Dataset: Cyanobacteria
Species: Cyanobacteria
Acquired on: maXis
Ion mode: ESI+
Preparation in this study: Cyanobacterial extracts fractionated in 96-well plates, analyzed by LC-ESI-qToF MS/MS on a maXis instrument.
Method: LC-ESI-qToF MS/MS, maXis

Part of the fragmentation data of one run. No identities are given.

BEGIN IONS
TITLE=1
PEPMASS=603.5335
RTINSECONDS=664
158.9606 10
190.9386 4
196.1014 5
226.9029 5
226.9535 19
227.9563 4
259.9213 4
265.9652 4
284.2897 7
358.1664 5
364.9380 5
371.1777 5
422.3033 4
428.7357 4
430.9187 6
431.9153 6
517.2483 4
518.2082 4
520.5740 6
540.8329 4
566.8881 7
571.3706 5
583.3244 4
585.4555 4
599.8899 4
601.4025 8
601.5253 4
603.5413 100
END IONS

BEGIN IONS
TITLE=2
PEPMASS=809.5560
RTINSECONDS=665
100.1134 7
142.9389 4
146.0462 5
146.1175 100
147.1174 12
149.1237 5
150.1292 10
159.9752 3
174.9383 3
177.1218 4
226.9512 14
227.9503 5
278.1418 4
430.9098 7
439.1655 4
447.9056 4
451.3257 4
469.9377 4
471.2544 4
492.9736 3
506.8419 4
605.9464 4
606.4461 4
643.6312 4
764.1663 5
805.5878 7
807.5254 7
807.6016 8
END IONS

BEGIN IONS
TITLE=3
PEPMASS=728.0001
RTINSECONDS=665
217.9287 1
226.9521 5
261.0165 1
358.2305 1
413.0348 1
430.9249 2
434.8991 1
453.9125 1
472.3047 1
508.1285 1
514.4867 1
555.3402 1
575.9128 1
616.8699 1
619.4873 1
657.2376 1
658.7333 1
684.4869 1
685.2296 2
685.3254 1
685.4371 100
685.7382 2
686.4384 67
686.5719 1
687.4416 12
688.4431 3
726.4521 3
728.0094 2
END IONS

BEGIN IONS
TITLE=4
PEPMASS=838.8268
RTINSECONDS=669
158.9642 21
173.0801 5
176.1438 5
189.0547 6
226.9520 100
289.9171 6
312.3000 5
362.9285 32
430.9158 57
466.5244 5
480.5546 5
498.9023 18
498.9935 6
499.9013 9
503.3683 8
540.8994 5
566.8899 49
566.9666 7
567.8969 6
568.8936 5
634.8708 23
638.9112 8
702.8664 65
703.8740 7
708.5419 5
767.0317 5
770.8536 26
827.3315 5
END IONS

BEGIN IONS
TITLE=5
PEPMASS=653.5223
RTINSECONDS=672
124.1237 7
150.1262 7
158.9650 11
209.0401 8
226.9503 11
227.9557 6
242.9312 10
282.3185 6
287.1033 6
311.0090 6
362.9291 14
379.9213 6
390.9794 7
441.2646 6
447.9207 10
479.5361 6
482.5608 7
497.5516 6
519.8708 7
535.1083 7
535.8542 7
557.6156 7
618.9114 6
650.4322 8
650.7194 14
651.4242 8
651.7136 8
653.5315 100
END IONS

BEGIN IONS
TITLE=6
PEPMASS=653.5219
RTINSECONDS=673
122.0949 6
135.0034 7
199.0553 6
226.9536 10
234.7728 6
242.9269 11
249.9072 6
251.0536 5
272.2427 5
282.3193 13
283.3266 6
336.9154 6
374.2781 7
378.9034 6
430.9145 7
431.9115 6
447.9071 11
498.9094 6
500.9010 7
523.6177 5
575.7554 6
609.6113 6
614.0512 7
621.3909 6
650.4295 7
650.7084 11
651.5438 6
653.5314 100
END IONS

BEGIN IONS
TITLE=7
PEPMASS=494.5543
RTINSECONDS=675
56.9497 9
103.9000 7
109.0995 11
158.9639 12
159.8010 9
226.9504 100
264.1662 9
285.0063 7
294.9408 7
352.8523 8
357.1479 6
361.2299 8
362.9247 7
408.8743 7
414.9933 11
424.9273 8
425.1225 7
427.1371 9
430.9003 7
430.9829 8
461.2754 11
492.2830 7
492.3359 8
492.5539 37
END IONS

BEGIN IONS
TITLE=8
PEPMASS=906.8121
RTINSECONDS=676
158.9647 20
160.9705 6
216.9275 6
226.9508 100
227.9518 12
228.9533 8
291.9147 6
294.9378 14
344.1707 6
362.9279 45
363.9356 6
375.0783 6
430.9117 44
433.9379 6
498.9055 8
499.8979 11
568.8825 6
634.8711 29
636.8823 6
660.4948 6
702.8586 31
702.9183 10
722.3718 7
770.8494 35
771.2438 7
771.8454 11
837.7437 6
903.0515 6
END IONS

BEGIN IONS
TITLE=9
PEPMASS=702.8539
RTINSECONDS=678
121.9126 5
135.0568 6
158.9648 25
226.9507 100
227.9529 9
241.9901 5
249.1907 6
294.9408 9
299.2028 5
334.1272 6
362.9275 39
364.9210 5
429.2226 5
430.9140 77
431.9135 11
498.9034 22
499.0016 5
501.0039 5
563.2757 6
566.8919 23
567.8940 5
605.8785 6
639.8763 7
643.1071 5
698.9868 10
699.4900 6
699.9869 5
700.5594 5
END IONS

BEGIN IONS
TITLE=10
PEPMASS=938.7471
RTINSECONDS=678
158.9639 32
226.9529 100
227.9476 8
242.9255 13
272.0887 9
277.1395 9
278.1488 8
311.3051 10
326.9996 8
348.1522 9
362.9218 25
363.9264 9
414.0916 21
498.9022 13
566.8978 9
567.8853 9
597.4876 8
612.3911 9
634.8658 8
702.8718 25
763.2269 9
770.8522 16
800.6803 9
868.8384 9
872.8553 9
896.7393 10
909.8913 9
935.9225 12
END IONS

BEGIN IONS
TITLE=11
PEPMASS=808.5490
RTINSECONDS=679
57.0099 10
91.9008 12
110.9345 10
131.0101 9
135.0056 10
146.1173 100
165.0103 12
174.1521 12
226.9512 70
243.9500 9
268.9689 12
278.2213 9
284.8592 9
294.9355 18
313.2033 10
318.1746 11
319.3008 9
362.9214 19
375.2294 12
430.9172 9
437.1574 12
497.2995 11
498.9005 15
522.3430 10
538.9322 9
634.8611 9
797.3768 10
805.5772 17
END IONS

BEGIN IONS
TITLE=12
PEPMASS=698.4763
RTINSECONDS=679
122.0948 10
152.1375 9
158.9658 16
200.9548 8
226.9512 100
226.9867 9
228.9487 7
241.1422 9
293.1780 8
294.9356 10
301.2089 9
311.2869 10
312.3340 7
319.8593 8
362.9296 21
371.1736 7
425.2074 8
430.9126 70
433.3297 8
491.9222 7
498.9012 31
566.8867 41
580.5781 8
634.8743 7
635.4169 7
654.2052 12
655.3199 13
698.4848 42
END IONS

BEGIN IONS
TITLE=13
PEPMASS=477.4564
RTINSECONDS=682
226.9533 31
254.2821 34
256.2918 35
270.9890 33
307.1220 44
353.0879 29
390.1572 29
411.2236 27
465.2029 29
474.3120 32
474.5678 27
474.7957 28
475.3287 100
END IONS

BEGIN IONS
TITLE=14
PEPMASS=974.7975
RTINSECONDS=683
158.9643 22
174.9358 8
226.9528 96
274.2230 8
294.9408 14
362.9268 100
363.9273 14
430.9150 48
466.5270 13
489.0140 12
498.8990 25
522.6119 10
566.8913 30
567.8946 10
634.8766 13
635.8751 11
636.8862 9
702.8704 85
704.8792 25
770.8478 38
771.8583 9
807.3492 8
838.8374 53
839.4232 8
839.8325 10
839.8776 11
906.8225 17
970.7500 10
END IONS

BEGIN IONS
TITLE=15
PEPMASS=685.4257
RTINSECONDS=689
123.1171 5
146.0556 5
158.9647 5
226.9498 31
230.1062 7
235.1293 4
244.9205 6
277.1466 5
311.9295 4
354.8181 4
362.9216 6
407.8657 5
430.9200 4
520.5884 4
554.3784 5
564.4933 4
596.9097 4
651.6114 5
677.0611 4
681.9943 5
683.4384 4
683.5734 4
685.4319 100
END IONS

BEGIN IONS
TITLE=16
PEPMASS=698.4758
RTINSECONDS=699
45.9298 6
158.9654 36
226.9501 100
227.9530 7
276.2893 5
284.9026 6
290.9061 6
294.9386 5
333.1921 6
361.9420 8
362.9258 20
363.9285 6
430.9167 37
474.9546 6
482.5176 5
496.8820 6
498.9019 19
566.8864 31
567.8884 6
633.4275 7
634.8781 12
653.1058 7
664.4344 6
683.8666 8
695.5365 15
695.6310 6
696.6459 5
698.4828 18
END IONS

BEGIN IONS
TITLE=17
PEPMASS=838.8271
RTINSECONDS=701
132.9921 4
158.9649 18
226.9515 100
228.9554 6
258.9496 4
294.9365 5
329.2407 4
336.9182 4
357.8895 3
362.9245 26
411.2281 3
425.8882 4
430.9143 45
498.9023 13
566.8848 49
567.8815 8
634.8751 29
635.8893 4
642.4591 4
702.8618 47
703.8775 9
704.8780 7
744.8477 3
770.5758 3
770.8513 16
771.8354 4
835.6572 3
836.6951 3
END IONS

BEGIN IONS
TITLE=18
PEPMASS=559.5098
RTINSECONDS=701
149.0384 10
159.0399 8
203.9928 8
216.9294 10
218.9223 8
226.9594 8
268.9392 8
268.9620 8
277.1432 8
286.9922 8
294.9391 9
357.1402 6
357.8833 7
420.3866 8
523.2250 9
529.8003 9
545.1257 8
552.6271 7
555.8316 12
556.3619 7
557.4454 8
557.5219 8
559.5148 100
END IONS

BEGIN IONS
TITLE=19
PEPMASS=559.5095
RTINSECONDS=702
142.9332 6
158.9626 6
216.9284 7
226.9532 9
284.9092 5
284.9999 6
301.1809 5
340.6654 7
352.8972 6
353.0958 9
357.1534 5
357.8796 6
375.9695 7
379.8535 4
419.9462 5
421.2317 5
422.0898 5
422.8695 5
425.8965 6
430.8959 5
447.9112 5
494.3920 5
516.5009 5
545.6882 5
556.3714 6
556.5591 5
557.3984 6
559.5171 100
END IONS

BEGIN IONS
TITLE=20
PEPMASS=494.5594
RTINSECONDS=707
152.0023 7
158.9632 21
226.9496 63
242.2929 7
292.9635 6
294.9387 6
330.6903 8
357.1541 7
362.9341 9
366.9146 7
406.2797 7
430.9227 7
439.2065 6
470.5498 7
477.3993 6
488.8679 7
492.3633 7
492.5503 23
492.9861 7
494.5649 100
END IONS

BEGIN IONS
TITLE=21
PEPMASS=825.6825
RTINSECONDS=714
137.1319 8
197.1169 10
226.9518 34
262.8876 9
294.9345 8
297.2468 8
330.2493 8
360.0895 10
362.9251 11
381.0649 9
387.2150 8
423.1826 9
465.2161 9
475.1718 8
476.1743 9
494.1930 8
521.4597 11
549.4920 26
550.4941 17
566.8906 11
571.4672 30
572.4686 16
601.2036 10
670.2078 9
760.8083 8
809.6569 8
823.5252 14
825.6919 100
END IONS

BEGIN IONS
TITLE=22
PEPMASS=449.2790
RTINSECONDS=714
82.1004 42
111.0435 38
128.0387 31
131.9616 39
142.0622 31
156.0755 40
158.9699 32
202.0762 43
226.9531 100
235.1294 35
259.0248 41
285.0271 31
287.2016 31
293.2257 35
306.0356 34
313.1681 35
319.1372 39
329.1869 32
337.1635 32
348.2666 52
352.8046 31
371.1583 50
371.2657 35
385.1586 43
398.7066 37
447.2663 61
447.3051 50
447.3796 55
END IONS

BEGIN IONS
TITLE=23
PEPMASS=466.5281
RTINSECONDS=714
121.0985 16
160.9632 19
184.0367 15
214.2515 15
217.9579 17
226.9530 43
260.9424 16
265.9650 18
274.1831 15
329.2392 20
335.2187 19
337.1635 14
362.9310 13
362.9879 15
364.2819 18
378.1957 16
397.2350 16
409.2094 17
430.9096 16
434.9052 16
450.4676 16
454.4507 15
462.0718 15
462.9962 21
463.3029 100
463.7716 22
464.3072 74
464.8136 21
END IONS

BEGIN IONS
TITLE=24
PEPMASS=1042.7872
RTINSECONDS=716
158.9620 34
169.1182 9
207.0230 9
216.9195 8
226.9536 100
228.9491 11
306.9280 9
362.9260 67
423.8918 9
430.9144 71
498.9131 13
515.9009 10
566.8851 16
575.4359 9
634.8873 15
679.1407 9
682.3702 10
702.8564 31
702.9420 9
770.8582 21
780.8649 9
838.8361 27
872.8572 11
903.4854 10
906.8213 21
921.2775 10
1040.9558 9
1042.7959 10
END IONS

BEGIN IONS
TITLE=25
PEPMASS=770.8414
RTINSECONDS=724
61.0612 7
158.9667 25
159.9799 7
225.8516 8
226.9507 100
227.9553 7
251.1761 8
267.1018 7
301.2157 7
352.1804 8
362.9254 38
367.1967 7
425.1659 8
430.9177 66
460.2039 7
498.8999 64
499.9011 10
502.5225 7
566.8860 53
568.8893 8
606.3863 7
634.8784 19
635.8753 11
663.4958 7
702.8566 15
736.9775 8
764.4181 8
768.6290 7
END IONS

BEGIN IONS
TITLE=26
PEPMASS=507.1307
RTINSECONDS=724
127.0362 77
183.1899 55
185.0801 61
186.0859 52
186.1157 63
188.0701 72
189.1086 53
193.0919 73
226.9464 63
232.0968 71
233.1105 56
242.9283 52
243.1299 67
256.2922 55
301.2086 53
310.9145 60
329.2361 67
371.1624 80
381.1906 67
421.2195 53
430.9175 53
437.1866 72
437.3442 79
441.1479 100
441.3003 93
474.2990 65
504.5045 71
505.4401 76
END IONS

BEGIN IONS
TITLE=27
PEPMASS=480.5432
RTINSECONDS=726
109.0957 59
158.9656 65
203.0279 59
226.9543 100
257.3003 59
268.1928 65
269.2955 56
287.1309 62
330.8609 51
371.1546 54
413.1965 51
477.4804 59
477.8000 62
478.7879 65
END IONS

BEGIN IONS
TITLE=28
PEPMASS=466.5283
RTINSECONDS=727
107.9615 2
158.9628 4
184.2174 2
226.9515 15
228.9511 2
238.0554 2
242.2843 3
279.7030 3
358.1658 2
362.9293 2
363.9283 3
381.8690 3
397.3245 2
399.0797 3
430.9100 6
434.1995 2
461.5196 3
463.2698 2
463.3085 2
463.4175 2
463.7813 3
463.8482 2
463.9939 2
464.2364 3
464.3054 4
464.7229 2
464.8087 3
466.5343 100
END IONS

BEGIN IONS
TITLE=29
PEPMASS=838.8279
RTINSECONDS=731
90.9777 6
158.9632 10
226.9517 100
227.9527 6
265.9612 5
277.1761 7
292.9628 5
294.9299 7
361.9832 7
362.9256 30
364.9310 5
371.1883 6
427.3060 6
430.9123 30
431.9279 6
498.9068 11
566.8870 39
567.8962 7
568.9092 7
584.7800 5
634.8840 13
702.8608 23
704.8666 8
750.8552 5
760.8232 6
770.8436 10
772.8696 7
836.0788 5
END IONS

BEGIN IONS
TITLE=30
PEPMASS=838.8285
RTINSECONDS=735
158.9655 14
226.9515 100
227.9583 4
292.9646 5
294.9385 11
362.9275 20
369.1560 4
427.8913 4
430.9142 32
432.9196 6
498.9069 14
512.3672 4
564.9242 4
566.8917 40
567.8985 12
634.8796 23
635.8784 7
702.8619 41
703.3473 5
703.8726 8
704.8741 7
767.6851 4
770.8538 14
772.5449 4
826.6934 4
835.6561 6
835.7930 4
836.5986 4
END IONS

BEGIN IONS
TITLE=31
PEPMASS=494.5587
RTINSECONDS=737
158.9678 30
207.9630 10
226.9531 100
227.2537 11
227.9472 10
242.2887 11
243.2792 10
255.0834 18
270.2794 9
270.3119 10
294.9378 17
300.9121 11
305.2113 10
311.1290 10
357.1512 14
362.1620 10
362.9265 38
371.3809 10
373.8778 10
425.8824 10
430.9152 18
464.5135 10
465.3245 12
474.8293 14
475.2500 12
480.9676 10
492.5140 10
492.5521 28
END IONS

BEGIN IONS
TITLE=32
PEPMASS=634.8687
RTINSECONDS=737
90.9760 5
158.9640 34
190.7901 6
226.9518 100
227.9522 11
228.9609 5
242.9286 7
243.2730 6
264.2802 5
294.9389 8
301.0329 6
324.3631 5
353.3582 5
362.9264 81
363.9338 5
364.9286 7
430.9122 64
431.9188 11
433.8395 6
456.9871 5
480.2521 6
498.8994 29
566.8885 6
576.6145 5
594.4766 6
598.8857 7
599.8628 6
624.8281 5
END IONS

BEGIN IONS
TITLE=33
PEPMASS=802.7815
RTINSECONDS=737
75.0962 8
136.1125 9
158.9669 25
207.0142 11
218.9168 9
226.9527 100
226.9861 12
227.9590 19
294.9371 8
362.9283 20
363.9302 13
365.0269 8
366.8961 8
422.1600 12
430.9158 33
439.1570 9
465.2129 9
498.9067 17
517.3975 11
566.8881 15
581.1490 11
618.9326 11
628.9037 8
702.8462 10
733.5628 9
757.0868 9
770.8951 17
800.6868 11
END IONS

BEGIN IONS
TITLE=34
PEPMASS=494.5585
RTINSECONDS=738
90.9778 5
135.0494 5
148.0004 6
162.9082 5
226.8696 4
226.9527 100
235.7399 4
242.2511 4
242.2805 5
256.2700 6
294.9398 10
299.7667 5
335.1783 6
340.1367 4
357.1502 8
362.9228 16
379.1209 4
381.3210 4
412.8966 4
423.0267 4
430.9098 9
438.0520 5
451.3376 5
491.3096 4
492.0277 5
492.3014 5
492.5531 9
492.8225 5
END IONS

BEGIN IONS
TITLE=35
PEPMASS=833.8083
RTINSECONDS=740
158.9613 21
194.8458 8
226.9525 100
239.0138 10
243.9243 8
279.1970 8
294.9415 8
301.2113 7
362.9266 22
367.8901 8
427.3794 8
430.9106 28
498.8991 16
504.8570 7
544.8319 7
558.0518 8
566.8871 31
608.4545 8
626.0100 8
634.8773 18
635.9173 7
659.4559 7
694.8314 7
698.0928 7
700.9771 8
702.8605 16
770.8550 11
831.6814 7
END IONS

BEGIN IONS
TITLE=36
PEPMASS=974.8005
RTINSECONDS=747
90.9738 5
158.9603 11
216.9243 6
226.9512 100
227.9544 6
346.0445 7
362.9266 35
420.8674 5
430.9160 25
460.8818 6
498.9040 17
505.2148 5
555.6381 5
566.8884 19
568.8907 6
604.9058 5
634.8868 10
635.9023 6
702.8638 27
703.8682 6
717.3786 6
770.8455 11
838.8365 15
839.8471 7
847.2778 6
902.2969 7
906.8276 8
971.6847 9
END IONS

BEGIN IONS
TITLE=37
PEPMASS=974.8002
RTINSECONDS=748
158.9619 8
226.8037 5
226.9527 100
227.9636 9
294.9395 7
295.9409 5
362.9255 39
364.9467 6
430.9175 25
437.1946 6
490.8765 6
498.9012 7
566.8934 6
634.8704 8
659.0952 5
702.8591 18
703.8713 6
703.9802 6
770.8519 16
772.3949 5
777.7911 5
777.8688 5
805.3757 6
817.8138 5
838.8314 17
839.8423 7
840.8195 5
907.8433 5
END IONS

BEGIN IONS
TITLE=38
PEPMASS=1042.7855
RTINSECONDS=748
226.9531 100
244.9268 8
294.9406 22
310.9076 8
362.9268 60
430.9163 64
431.7319 8
431.9322 9
498.1072 9
498.9196 9
529.3840 8
552.4405 8
634.8749 15
636.8630 10
702.8528 8
755.6680 11
770.8533 25
771.8452 10
838.8350 20
839.8374 10
906.8186 15
911.6547 9
913.7468 8
945.2947 11
974.8008 14
975.7944 8
995.5721 8
1009.3326 9
END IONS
